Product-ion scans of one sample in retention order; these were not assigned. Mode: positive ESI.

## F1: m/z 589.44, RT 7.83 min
M/Z:
139.98 216.91 226.94 287.00 323.19 354.23 358.86 384.79 389.42 393.20 409.15 440.02 459.30 503.23 524.81 533.97 540.83 549.17 557.23 572.99 586.35 586.47 587.32 589.43
INTENSITY:
2 2 3 2 2 3 3 3 3 2 2 2 2 2 2 3 2 3 2 3 2 2 2 100

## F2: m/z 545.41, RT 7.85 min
M/Z:
58.20 226.95 235.14 271.17 285.18 287.04 317.85 345.23 349.18 418.87 498.49 499.00 505.30 507.52 518.99 540.35 542.34 543.34 543.39 545.40 545.48
INTENSITY:
3 3 3 3 3 3 3 3 3 3 6 6 4 3 3 3 3 3 3 100 4

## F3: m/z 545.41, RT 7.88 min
M/Z:
207.97 226.95 230.92 324.12 329.21 349.19 360.88 450.86 463.21 480.52 481.15 497.87 498.49 499.00 507.50 512.02 537.70 543.13 543.36 545.40
INTENSITY:
2 2 2 2 2 2 6 2 2 4 2 2 2 2 2 3 2 2 2 100

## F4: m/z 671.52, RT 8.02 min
M/Z:
107.97 133.08 158.96 185.05 226.95 301.05 333.22 360.33 371.16 378.33 398.89 400.90 507.44 508.44 508.79 536.88 581.22 669.49 671.50
INTENSITY:
10 11 9 11 12 9 9 8 8 9 11 5 21 8 9 8 9 100 27

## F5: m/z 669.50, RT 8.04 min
M/Z:
162.94 172.35 226.95 273.18 282.86 313.11 313.27 340.27 343.24 364.94 446.19 463.90 475.16 507.44 508.44 509.48 513.78 514.81 549.46 563.19 592.49 651.97 665.87 667.58 667.91 669.19 669.49 669.66
INTENSITY:
2 2 2 2 2 2 2 2 2 2 2 2 2 10 6 2 2 2 2 2 2 2 3 2 3 2 100 2

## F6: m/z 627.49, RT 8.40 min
M/Z:
192.91 226.95 252.88 287.18 294.14 361.32 421.90 424.90 449.27 449.31 539.23 539.27 561.97 562.87 571.82 600.74 610.39 623.85 624.38 624.44 625.28 625.42 627.33 627.48 627.66
INTENSITY:
4 8 4 3 3 4 4 6 3 4 3 3 4 4 4 4 4 3 4 4 3 4 4 100 4

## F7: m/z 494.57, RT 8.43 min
M/Z:
158.97 226.95 277.14 283.17 288.92 294.94 351.79 353.90 355.94 377.20 381.32 382.31 405.18 424.89 447.46 491.27 492.58 494.35 494.56
INTENSITY:
6 11 7 8 6 7 8 6 7 6 7 8 6 6 7 6 9 6 100

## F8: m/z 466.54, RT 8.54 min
M/Z:
128.95 183.21 235.13 242.28 252.89 262.94 275.20 280.90 309.19 321.21 329.65 353.26 387.87 409.30 430.26 463.27 464.40 464.44 466.29 466.53
INTENSITY:
7 7 7 12 7 6 6 7 6 6 5 12 6 6 6 10 7 5 5 100

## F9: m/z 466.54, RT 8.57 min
M/Z:
135.05 197.24 226.96 230.82 230.93 291.20 326.08 353.26 397.96 402.00 417.25 427.73 431.82 432.26 436.72 444.08 464.23 466.28 466.53
INTENSITY:
7 10 7 7 6 6 7 6 6 11 8 7 7 10 7 7 8 8 100

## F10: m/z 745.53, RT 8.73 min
M/Z:
107.97 226.95 270.98 294.95 301.18 408.86 429.79 466.54 476.82 498.89 517.39 570.32 577.87 586.74 627.28 632.87 663.74 700.87 710.68 725.49 739.90 742.88 743.51 745.52 745.84
INTENSITY:
2 2 3 2 3 3 2 2 2 2 2 2 2 3 2 2 3 3 3 2 2 2 5 100 3

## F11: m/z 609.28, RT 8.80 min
M/Z:
200.95 282.89 301.22 302.22 336.93 337.87 391.87 402.52 421.24 435.21 437.23 448.26 463.21 477.23 478.23 479.27 505.25 523.10 534.26 536.24 537.25 544.36 549.27 550.26 551.26 566.27 606.40 609.27
INTENSITY:
4 5 4 4 5 4 4 5 4 11 5 4 9 5 5 4 4 4 5 11 6 4 5 23 27 5 7 100

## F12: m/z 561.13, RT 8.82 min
M/Z:
270.05 292.26 299.12 302.21 333.19 362.93 376.89 424.92 425.89 466.52 475.10 511.15 525.34 541.07 556.87 559.13 559.38 559.41 561.13 561.44
INTENSITY:
8 11 10 8 9 6 8 8 8 9 8 8 8 8 9 100 9 22 41 8

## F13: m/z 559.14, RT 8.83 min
M/Z:
226.94 288.92 292.26 294.95 301.13 301.21 557.38 559.13 559.38 559.45
INTENSITY:
8 5 5 4 5 18 5 100 6 6

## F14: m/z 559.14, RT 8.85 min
M/Z:
243.94 265.11 288.92 289.93 301.20 352.90 359.34 391.73 424.90 443.17 489.38 500.21 518.67 526.33 532.73 555.34 559.13 559.40
INTENSITY:
6 6 4 9 6 6 6 6 11 6 6 6 10 7 6 8 100 11

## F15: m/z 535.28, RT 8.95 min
M/Z:
130.04 133.03 159.09 226.95 227.11 246.86 288.93 373.11 416.30 434.82 444.26 447.22 453.79 462.24 468.29 470.17 496.78 503.32 504.29 507.24 507.28 518.26 522.90 533.25 533.33 533.44 534.99 535.27
INTENSITY:
7 7 7 5 6 6 6 7 6 6 7 7 6 6 6 6 7 7 7 6 10 6 7 12 6 6 6 100

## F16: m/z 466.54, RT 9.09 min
M/Z:
158.97 206.74 214.27 230.90 242.28 242.31 242.95 305.78 339.29 353.27 357.13 376.38 381.29 406.31 430.29 447.46 466.34 466.53
INTENSITY:
6 3 3 3 4 4 4 4 4 3 5 4 3 3 4 4 3 100

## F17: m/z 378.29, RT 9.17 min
M/Z:
136.11 145.94 214.24 224.93 295.21 323.22 325.19 336.19 341.24 341.32 362.89 378.15 378.29
INTENSITY:
41 38 36 40 48 48 42 36 39 31 33 32 100

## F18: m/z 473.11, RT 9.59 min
M/Z:
116.05 128.14 151.15 158.97 172.12 173.11 174.11 200.95 204.09 249.69 268.02 286.04 288.03 290.82 322.23 395.83 398.52 405.18 406.53 452.04 468.20 471.05 471.11 471.33 473.10 473.17 473.35 473.50
INTENSITY:
7 8 4 4 27 3 4 5 5 4 5 7 4 4 4 4 4 4 5 6 4 4 100 9 64 5 5 4

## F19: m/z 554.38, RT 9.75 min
M/Z:
142.93 181.95 216.92 226.96 230.93 276.94 314.30 362.93 377.23 490.91 518.33 543.39 543.89 551.36 551.41 551.89 552.41 552.76 554.37 554.55
INTENSITY:
5 7 5 6 5 5 5 5 5 8 6 5 5 5 8 9 4 4 100 5

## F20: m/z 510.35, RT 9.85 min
M/Z:
136.06 216.89 226.95 262.90 270.32 273.79 284.34 292.22 294.93 308.30 308.89 332.92 353.09 363.78 374.88 469.28 471.11 489.79 492.58 499.85 507.28 507.88 508.05 508.37 508.58 510.34 510.46 510.59
INTENSITY:
4 4 7 4 4 4 4 3 4 3 4 4 4 4 4 3 3 4 4 9 5 4 4 5 36 100 5 6

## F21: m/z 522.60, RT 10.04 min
M/Z:
184.89 226.95 267.29 270.31 271.31 306.89 317.92 320.86 362.93 382.51 388.87 406.82 456.84 478.51 483.21 488.34 493.55 518.94 519.30 520.30 520.53 520.58 522.60
INTENSITY:
5 11 5 5 6 4 5 4 5 5 7 5 6 5 5 5 5 7 4 5 5 14 100

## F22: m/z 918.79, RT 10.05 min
M/Z:
105.07 226.95 306.89 311.93 329.25 361.78 403.11 430.92 446.88 457.86 466.53 559.54 565.97 566.89 578.83 583.86 677.97 711.80 728.77 767.34 783.81 808.26 863.40 876.76 902.98
INTENSITY:
26 100 25 27 24 26 30 30 28 25 26 33 17 20 26 29 20 29 25 32 21 28 26 19 26

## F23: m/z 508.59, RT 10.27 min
M/Z:
174.98 226.95 243.94 257.26 257.31 264.16 265.14 282.88 302.98 306.90 308.89 344.08 362.93 371.16 372.97 374.87 413.26 416.75 437.15 441.30 461.82 472.26 487.83 500.35 502.66 506.57 508.58
INTENSITY:
5 8 6 4 4 5 5 6 5 10 4 4 5 4 5 4 5 5 5 4 5 6 4 4 4 11 100

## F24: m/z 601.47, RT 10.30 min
M/Z:
174.59 226.95 263.12 284.83 294.93 297.96 362.84 362.92 362.96 430.92 556.81 601.46 601.77
INTENSITY:
10 5 14 8 5 8 7 22 7 7 9 100 7

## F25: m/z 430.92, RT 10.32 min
M/Z:
56.65 62.47 109.10 158.96 159.97 167.54 186.89 226.95 227.96 263.14 320.86 340.37 348.15 362.93 384.23 393.81 402.85 427.28 428.23 428.30 429.28 429.32 429.35 431.18 431.27 431.29
INTENSITY:
6 7 6 16 7 6 6 100 7 7 5 6 6 11 7 7 6 7 10 11 6 7 6 6 9 7

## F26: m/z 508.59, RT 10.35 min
M/Z:
162.99 177.11 226.95 235.13 256.30 270.27 306.91 308.89 324.17 327.34 381.30 506.57 508.58 508.78
INTENSITY:
7 7 22 7 8 7 12 7 9 7 5 6 100 9

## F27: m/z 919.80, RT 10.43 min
M/Z:
140.08 158.98 221.15 226.95 262.88 288.93 294.94 306.89 308.89 339.25 362.93 363.93 378.91 441.30 498.91 531.79 619.48 637.69 738.84 751.90 755.70 780.71 789.97 796.77 808.00 854.55 854.66 871.71
INTENSITY:
47 39 36 89 33 36 42 35 42 41 100 27 30 36 34 35 37 34 42 39 33 35 28 36 38 40 35 33

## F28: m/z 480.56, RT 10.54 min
M/Z:
107.97 127.15 441.30 442.30 478.54 478.74 480.55
INTENSITY:
5 6 9 8 5 8 100

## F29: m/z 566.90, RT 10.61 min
M/Z:
135.00 142.94 158.96 176.97 226.95 227.95 229.01 235.13 270.32 282.29 294.86 294.94 362.93 363.93 430.91 433.84 434.78 466.52 498.37 498.91 520.58 566.59 566.64
INTENSITY:
9 9 64 10 100 8 8 8 8 8 8 26 93 12 34 9 9 12 6 5 9 14 6

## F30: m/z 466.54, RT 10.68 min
M/Z:
111.12 158.97 200.11 219.17 226.95 228.95 242.30 430.91 446.01 466.31 466.53 466.63 466.81
INTENSITY:
6 7 6 7 22 6 6 6 6 6 100 8 6

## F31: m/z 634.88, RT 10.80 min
M/Z:
46.75 158.96 217.93 226.95 228.95 268.97 294.94 308.68 326.87 362.93 363.93 430.92 431.08 431.92 445.37 498.91 499.88 569.39 576.68 578.02 620.69 632.41 632.44 634.88
INTENSITY:
10 28 9 100 5 7 6 8 7 44 9 54 7 7 7 17 8 7 7 10 7 11 7 14

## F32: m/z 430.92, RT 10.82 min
M/Z:
54.90 64.64 72.99 158.96 170.15 186.47 226.01 226.95 227.96 228.96 252.88 269.86 294.94 294.97 362.93 388.36 428.18 428.30 428.34 428.72 429.33 431.18 431.24 431.30
INTENSITY:
3 5 5 40 4 4 3 100 14 4 3 4 12 4 5 4 4 4 3 3 9 4 3 3

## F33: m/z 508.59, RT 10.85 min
M/Z:
140.92 158.97 167.00 174.94 177.71 226.95 232.92 243.12 256.30 257.30 260.56 270.31 285.33 287.93 288.49 306.91 338.17 371.08 439.14 441.30 442.30 448.81 471.80 472.25 506.57 506.67 508.36 508.58
INTENSITY:
5 7 4 6 8 20 4 5 4 4 4 4 4 4 4 5 4 4 4 7 5 4 4 4 6 5 4 100

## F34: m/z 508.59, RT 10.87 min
M/Z:
226.95 256.26 256.30 323.87 370.25 371.82 372.98 381.29 439.15 441.29 441.33 472.76 474.79 506.56 508.29 508.58
INTENSITY:
4 5 4 5 4 4 4 4 5 9 6 5 5 4 4 100

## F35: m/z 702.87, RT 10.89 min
M/Z:
123.94 158.96 226.95 227.95 294.93 332.10 362.93 430.91 430.99 431.87 431.92 433.26 466.30 480.56 498.90 499.02 499.92 500.90 566.89 583.85 599.37 634.87 702.84
INTENSITY:
10 45 75 5 12 7 19 100 9 9 10 9 7 7 36 8 8 7 21 7 8 11 6

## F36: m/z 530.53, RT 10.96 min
M/Z:
90.97 158.96 162.94 180.09 186.79 200.95 216.94 226.95 263.13 290.90 294.70 329.91 342.33 362.93 397.23 430.91 452.88 495.27 496.30 497.30 499.81 528.52 528.55 528.81 530.28 530.37 530.53 530.86
INTENSITY:
7 15 7 9 7 10 11 53 10 8 7 9 7 13 12 9 8 10 9 9 7 8 13 8 7 14 100 12

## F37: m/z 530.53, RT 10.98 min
M/Z:
158.96 184.89 209.19 219.11 226.95 228.95 251.54 268.96 283.45 323.23 352.90 362.92 399.06 414.77 430.91 431.92 527.83 528.34 528.83 530.39 530.52 530.62
INTENSITY:
16 6 7 7 36 6 7 6 6 8 5 11 9 4 8 8 5 8 9 6 100 4

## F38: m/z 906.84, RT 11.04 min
M/Z:
158.97 226.95 227.95 235.15 288.28 292.97 294.93 294.96 362.93 430.91 457.34 486.97 498.88 498.91 566.88 608.87 634.88 635.88 636.41 639.43 682.18 702.86 770.85 771.87 776.42 836.89 838.85 906.84
INTENSITY:
18 100 8 8 7 9 9 10 44 39 9 9 11 20 15 9 11 11 11 8 8 17 22 7 8 8 15 9

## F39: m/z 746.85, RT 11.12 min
M/Z:
226.95 235.13 264.94 320.85 339.00 362.93 456.89 457.85 471.12 474.09 498.89 608.89 693.35 701.03 709.38 710.38 710.47 711.39 743.50 744.79 744.84 746.49 746.85
INTENSITY:
13 6 9 6 6 5 6 9 6 7 6 9 7 12 100 38 12 24 6 4 11 6 24

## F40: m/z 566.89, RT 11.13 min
M/Z:
97.85 147.09 158.97 181.78 210.98 226.95 227.96 229.67 254.27 294.94 296.94 301.22 315.41 362.93 363.93 365.16 430.92 435.23 498.85 504.93 521.59 533.81 563.37 563.85 564.43 564.64 566.58 566.62
INTENSITY:
8 9 28 7 8 68 10 6 7 28 7 8 8 100 6 6 47 7 7 7 6 6 6 15 8 6 15 8

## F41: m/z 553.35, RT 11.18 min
M/Z:
65.39 144.16 226.95 254.29 282.33 300.79 352.90 405.86 415.25 418.87 420.80 420.87 430.95 441.21 442.21 465.53 480.28 497.28 497.36 498.23 498.28 499.48 499.92 508.55 534.58 550.63 551.34 551.62
INTENSITY:
9 6 7 8 6 7 13 10 7 6 6 6 6 23 11 9 6 100 8 8 17 7 7 16 5 10 8 8

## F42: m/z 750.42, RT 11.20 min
M/Z:
226.95 362.93 441.30 631.42 654.33 693.34 694.35 696.34 709.19 709.38 710.04 710.38 711.38 712.38 713.38 746.84 747.84 750.40
INTENSITY:
7 3 3 2 3 2 2 3 2 100 2 47 58 24 3 2 4 3

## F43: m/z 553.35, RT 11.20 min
M/Z:
158.96 160.97 184.88 216.94 226.95 255.29 271.32 292.11 385.15 406.43 415.79 418.99 430.91 441.21 455.31 497.28 498.15 498.28 498.35 499.29 509.56 510.57 538.30 550.62 550.70 551.37 551.61 553.59
INTENSITY:
6 5 4 5 6 5 5 6 7 6 5 5 4 10 4 100 5 67 5 10 12 5 7 11 4 15 4 4

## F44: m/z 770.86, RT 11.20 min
M/Z:
117.59 158.96 161.02 226.95 227.95 262.12 263.13 294.93 313.32 320.70 352.89 356.87 362.92 400.76 401.22 413.27 430.91 449.25 498.91 499.90 566.88 567.89 634.88 641.17 643.83 702.86 711.37 770.85
INTENSITY:
7 44 7 100 8 8 8 7 10 7 8 7 17 6 6 7 34 6 29 6 28 13 11 6 7 13 7 7

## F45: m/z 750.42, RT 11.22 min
M/Z:
226.95 447.90 693.35 709.38 710.38 711.38 712.38 713.38 750.42
INTENSITY:
7 2 4 100 55 58 19 4 3

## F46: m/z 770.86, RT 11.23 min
M/Z:
108.08 147.12 158.96 226.95 227.96 263.12 263.16 294.94 301.18 308.33 329.24 362.93 363.94 401.22 430.82 430.91 441.31 452.79 498.90 510.57 526.73 566.89 634.88 702.86 705.01 729.02 770.66 770.83
INTENSITY:
6 6 25 100 6 6 5 9 5 6 5 16 7 5 6 34 7 6 22 6 6 23 21 9 5 5 5 5

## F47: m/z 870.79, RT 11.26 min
M/Z:
158.96 214.95 226.95 263.14 294.94 301.22 326.37 362.93 390.86 430.91 448.88 488.90 498.90 503.45 524.85 566.89 567.94 596.97 610.78 634.87 692.79 702.86 703.87 736.86 754.32 824.11 830.42 832.28
INTENSITY:
29 10 100 11 10 9 9 14 9 19 9 9 10 9 9 33 11 12 9 10 10 24 11 10 9 9 12 16

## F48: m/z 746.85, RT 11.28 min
M/Z:
226.95 653.32 693.35 694.35 709.38 710.38 711.38 746.85
INTENSITY:
2 2 6 3 100 28 15 3

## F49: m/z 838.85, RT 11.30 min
M/Z:
78.04 158.96 161.02 226.95 227.96 228.96 294.94 330.25 362.93 388.84 430.92 431.91 456.82 530.51 565.00 566.89 567.12 634.88 635.88 699.02 701.84 702.87 703.88 706.89 783.56 815.85 835.30 837.06
INTENSITY:
7 12 7 100 8 6 9 6 22 6 20 6 6 6 6 50 8 16 10 6 7 25 10 6 7 6 6 6

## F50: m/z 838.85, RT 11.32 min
M/Z:
69.04 116.80 158.96 159.97 226.95 227.96 243.94 294.94 310.91 362.93 430.91 431.92 432.92 498.90 564.07 566.89 575.84 612.90 634.87 702.86 703.87 729.79 770.86 771.85 835.58 837.06 838.58 838.84
INTENSITY:
6 5 21 7 100 8 5 10 5 33 31 7 5 22 6 46 5 5 13 59 10 7 10 6 8 6 8 7

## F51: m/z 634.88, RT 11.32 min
M/Z:
47.65 90.98 96.38 109.02 158.97 159.97 184.89 224.93 226.95 228.96 283.30 294.94 298.00 355.35 362.93 363.94 364.93 430.17 430.92 431.91 432.92 438.16 498.91 499.95 519.59 566.91 569.38 631.45
INTENSITY:
8 9 7 10 43 8 7 8 100 16 9 8 8 7 64 9 9 8 56 7 7 7 28 8 8 15 7 9

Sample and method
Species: Cyanobacteria
Acquired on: maXis
Preparation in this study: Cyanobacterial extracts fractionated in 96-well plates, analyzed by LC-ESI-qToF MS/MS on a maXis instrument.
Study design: A library of chromatographic fractions from cyanobacteria collections was profiled by LC-MS/MS for molecular networking and natural product discovery. Runs are plate-well fractions plus DMSO and solvent blanks; no treatment comparison is designed.
Method: LC-ESI-qToF MS/MS, maXis
Data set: Cyanobacteria
Accession: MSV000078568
